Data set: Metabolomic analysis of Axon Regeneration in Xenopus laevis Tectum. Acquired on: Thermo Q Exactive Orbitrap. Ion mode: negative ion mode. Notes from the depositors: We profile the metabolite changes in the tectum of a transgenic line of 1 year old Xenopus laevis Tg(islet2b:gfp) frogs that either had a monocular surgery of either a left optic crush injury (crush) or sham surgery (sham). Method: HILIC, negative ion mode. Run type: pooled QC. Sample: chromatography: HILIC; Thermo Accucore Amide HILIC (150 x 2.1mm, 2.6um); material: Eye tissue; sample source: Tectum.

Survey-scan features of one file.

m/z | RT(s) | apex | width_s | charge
136.8620 | 373 | 3.1e3 | 9 | -
130.0611 | 373 | 2.8e3 | 11 | -
137.0082 | 373 | 1.9e3 | 6 | -
394.8911 | 373 | 9.0e2 | 17 | -
218.9630 | 373 | 7.9e2 | 18 | -
298.8876 | 373 | 7.6e2 | 26 | -
128.8770 | 373 | 6.7e2 | 16 | -
340.9192 | 373 | 6.6e2 | 9 | -
155.8734 | 373 | 6.5e2 | 12 | -
250.8842 | 373 | 6.5e2 | 16 | -
789.5101 | 375 | 6.5e2 | 32 | -
190.9279 | 378 | 8.8e3 | 6 | -
164.8354 | 378 | 6.4e3 | 8 | -
170.8701 | 378 | 5.9e3 | 12 | -
134.8651 | 378 | 4.5e3 | 6 | -
258.9161 | 378 | 4.3e3 | 13 | -
172.8672 | 378 | 4.2e3 | 8 | -
180.8990 | 378 | 4.0e3 | 16 | -
136.8621 | 378 | 3.2e3 | 6 | -
174.9554 | 378 | 2.3e3 | 19 | -
326.9036 | 378 | 2.3e3 | 16 | -
204.9437 | 378 | 1.9e3 | 14 | -
248.8872 | 378 | 1.9e3 | 19 | -
137.0082 | 378 | 1.6e3 | 5 | -
146.9377 | 378 | 1.6e3 | 17 | -
182.8961 | 378 | 1.2e3 | 14 | -
87.7216 | 378 | 8.9e2 | 12 | -
169.8732 | 378 | 6.0e2 | 14 | -
466.9389 | 378 | 5.4e2 | 14 | -
194.9148 | 378 | 5.3e2 | 22 | -
381.1606 | 378 | 3.1e2 | 11 | -
81.0897 | 378 | 2.8e2 | 20 | -
196.0723 | 379 | 1.7e4 | 6 | 1
128.9585 | 379 | 1.6e4 | 8 | -
208.0643 | 379 | 1.5e4 | 22 | -
132.8668 | 379 | 1.3e4 | 16 | -
170.9435 | 379 | 9.4e3 | 16 | -
105.0182 | 379 | 9.4e3 | 6 | -
82.9706 | 379 | 8.6e3 | 6 | -
316.9481 | 379 | 8.3e3 | 25 | 1
134.8639 | 379 | 8.2e3 | 6 | -
238.9316 | 379 | 8.0e3 | 16 | -
196.9465 | 379 | 6.4e3 | 9 | -
92.0058 | 379 | 6.0e3 | 9 | -
210.0614 | 379 | 5.7e3 | 16 | -
104.9527 | 379 | 4.9e3 | 13 | -
218.0932 | 379 | 4.7e3 | 17 | 1
113.9878 | 379 | 4.3e3 | 25 | -
89.0232 | 379 | 4.1e3 | 9 | -
264.0604 | 379 | 3.9e3 | 6 | -
82.9529 | 379 | 3.8e3 | 9 | -
215.0325 | 379 | 3.5e3 | 14 | -
172.9406 | 379 | 3.4e3 | 16 | -
228.9027 | 379 | 3.4e3 | 8 | -
240.9286 | 379 | 3.3e3 | 6 | -
92.9268 | 379 | 2.8e3 | 11 | -
93.0067 | 379 | 2.7e3 | 9 | -
262.9763 | 379 | 2.4e3 | 17 | -
194.9882 | 379 | 2.4e3 | 16 | -
157.0110 | 379 | 2.4e3 | 14 | -
160.9147 | 379 | 2.3e3 | 19 | -
374.9068 | 379 | 2.2e3 | 6 | -
330.9639 | 379 | 1.9e3 | 14 | -
119.0339 | 379 | 1.9e3 | 14 | -
198.0492 | 379 | 1.8e3 | 17 | -
332.0479 | 379 | 1.8e3 | 11 | -
208.9342 | 379 | 1.7e3 | 8 | -
162.9117 | 379 | 1.6e3 | 17 | -
150.9407 | 379 | 1.6e3 | 13 | -
119.9459 | 379 | 1.6e3 | 11 | -
158.8459 | 379 | 1.6e3 | 16 | -
230.8998 | 379 | 1.5e3 | 16 | -
254.0315 | 379 | 1.5e3 | 20 | -
176.0671 | 379 | 1.3e3 | 9 | -
442.8944 | 379 | 1.2e3 | 26 | -
135.0289 | 379 | 1.1e3 | 14 | -
308.9165 | 379 | 1.1e3 | 50 | -
140.9851 | 379 | 1.1e3 | 13 | -
244.0958 | 379 | 1.0e3 | 19 | -
266.0374 | 379 | 1.0e3 | 6 | -
186.1031 | 379 | 9.4e2 | 45 | -
87.7232 | 379 | 9.2e2 | 29 | -
135.9700 | 379 | 9.0e2 | 16 | -
182.0219 | 379 | 8.8e2 | 9 | -
192.9283 | 379 | 8.3e2 | 22 | -
174.8642 | 379 | 8.2e2 | 16 | -
218.8739 | 379 | 8.0e2 | 8 | -
344.9794 | 379 | 6.9e2 | 28 | -
398.9512 | 379 | 6.8e2 | 9 | -
789.5357 | 379 | 6.6e2 | 28 | -
188.0203 | 379 | 6.6e2 | 14 | -
231.9316 | 379 | 6.5e2 | 13 | -
364.8780 | 379 | 6.4e2 | 19 | -
87.7243 | 382 | 6.8e2 | 29 | -
91.8758 | 386 | 6.0e2 | 49 | -
87.7226 | 392 | 6.1e2 | 31 | -
80.9736 | 393 | 1.9e4 | 8 | -
160.8412 | 393 | 1.3e4 | 6 | -
102.9556 | 393 | 1.0e4 | 5 | -
82.9706 | 393 | 6.8e3 | 6 | -
